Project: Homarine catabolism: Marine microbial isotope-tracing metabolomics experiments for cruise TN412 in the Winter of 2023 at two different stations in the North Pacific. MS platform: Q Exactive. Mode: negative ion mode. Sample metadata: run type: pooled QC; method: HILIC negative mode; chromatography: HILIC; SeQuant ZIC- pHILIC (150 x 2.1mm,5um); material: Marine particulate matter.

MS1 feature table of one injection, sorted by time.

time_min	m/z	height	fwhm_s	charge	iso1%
5.13	61.001	2.3e5	6	-	-
5.13	152.046	6.0e4	28	-	-
5.15	110.035	4.0e5	25	-	-
5.15	111.055	3.6e5	21	-	-
5.15	150.066	3.6e5	24	-	-
5.15	65.997	3.4e5	9	-	-
5.15	186.078	3.3e5	29	-	-
5.15	107.024	2.8e5	8	-	-
5.15	177.078	2.2e5	15	-	-
5.15	162.067	2.1e5	30	-	-
5.15	67.029	2.1e5	14	-	-
5.15	93.008	1.9e5	9	-	-
5.15	97.040	1.8e5	24	-	-
5.15	108.019	1.8e5	10	-	-
5.15	149.046	1.7e5	25	-	-
5.15	172.062	1.7e5	24	-	-
5.15	76.987	1.7e5	9	-	-
5.15	198.078	1.6e5	18	-	-
5.15	69.008	1.4e5	19	-	-
5.15	84.044	1.2e5	16	-	-
5.15	84.019	1.1e5	5	-	-
5.15	125.035	1.0e5	9	-	-
5.15	139.050	8.1e4	11	-	-
5.15	140.046	7.5e4	16	-	-
5.15	113.035	7.5e4	8	-	-
5.15	93.045	6.6e4	35	-	-
5.15	137.046	6.0e4	16	-	-
5.15	187.073	5.8e4	35	-	-
5.15	135.050	5.7e4	39	-	-
5.15	211.074	4.9e4	17	-	-
5.15	243.100	4.5e4	6	-	-
5.16	99.019	1.3e5	20	-	-
5.16	83.035	4.6e4	9	-	-
5.16	76.003	4.5e4	16	-	-
5.18	135.043	9.4e4	34	-	-
5.18	146.054	5.2e4	17	-	-
5.20	170.996	5.1e4	78	-	-
5.21	211.912	4.3e4	21	-	-
5.23	442.853	5.6e4	9	-	-
5.24	654.785	4.3e4	10	-	-
